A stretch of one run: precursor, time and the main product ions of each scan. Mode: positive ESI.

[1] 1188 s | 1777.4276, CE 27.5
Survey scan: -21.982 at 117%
Dominant: 975.7442
Major: 949.7289, 976.7551, 899.7178, 900.7135, 647.5043, 950.7359, 671.5103, 1372.7719, 736.4640

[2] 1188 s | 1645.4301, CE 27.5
Dominant: 573.4908
Major: 599.5104, 547.4752, 1489.3772, 521.8894, 437.7966, 328.1603, 123.1163, 133.6720

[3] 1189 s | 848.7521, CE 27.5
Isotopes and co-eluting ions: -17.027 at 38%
Dominant: 91.9485, 549.4806, 91.9548, 81.0703, 95.0860, 67.0547, 548.4735
Major: 550.4853, 109.1018, 531.1411

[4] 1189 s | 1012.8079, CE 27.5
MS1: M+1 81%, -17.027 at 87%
Dominant: 91.9508
Major: 693.7842, 152.0514, 81.8755, 81.9355

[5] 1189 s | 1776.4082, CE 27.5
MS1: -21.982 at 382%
Dominant: 975.7535, 899.7197, 949.7405, 861.4349, 599.5047, 574.4922
Major: 600.5098, 782.6821, 1159.6799, 685.5850

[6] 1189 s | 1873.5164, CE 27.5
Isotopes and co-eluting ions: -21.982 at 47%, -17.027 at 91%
Dominant: 1439.9233, 1109.2837, 1178.4854, 265.4327, 176.5012, 203.1805

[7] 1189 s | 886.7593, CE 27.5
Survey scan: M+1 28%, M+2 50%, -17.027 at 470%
Dominant: 91.9499
Major: 95.0858, 757.4208, 748.8680, 759.0577, 256.2706
Minor: 79.8927

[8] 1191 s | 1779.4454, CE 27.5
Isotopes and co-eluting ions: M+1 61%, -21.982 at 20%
Dominant: 925.7246, 926.7343, 899.7094
Major: 875.7109, 901.7311, 900.7135, 621.4872, 951.7366, 876.7174, 902.7244

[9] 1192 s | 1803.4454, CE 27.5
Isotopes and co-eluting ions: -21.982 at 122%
Dominant: 925.7349, 600.5096, 975.7521, 899.7070, 601.5146
Major: 949.7225, 1409.6677, 599.5073, 621.4913, 1246.1119

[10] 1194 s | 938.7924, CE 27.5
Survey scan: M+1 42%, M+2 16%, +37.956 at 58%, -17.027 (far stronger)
Dominant: 91.9528
Major: 774.9889, 199.9241, 239.7446

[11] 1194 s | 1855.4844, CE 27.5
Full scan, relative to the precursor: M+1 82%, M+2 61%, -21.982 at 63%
Dominant: 975.7411, 976.7476
Major: 901.7376, 951.7536, 621.4921, 671.5015, 599.5025
Minor: 925.7128, 900.7129, 952.7646

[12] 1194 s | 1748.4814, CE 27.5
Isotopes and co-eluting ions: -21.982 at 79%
Dominant: 599.5087
Major: 748.7985, 573.4959, 1120.3557, 960.9915, 600.5142, 384.0573, 311.4015, 386.7581
Minor: 170.8214

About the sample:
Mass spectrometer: Thermo Q Exactive Orbitrap
Run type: pooled QC
This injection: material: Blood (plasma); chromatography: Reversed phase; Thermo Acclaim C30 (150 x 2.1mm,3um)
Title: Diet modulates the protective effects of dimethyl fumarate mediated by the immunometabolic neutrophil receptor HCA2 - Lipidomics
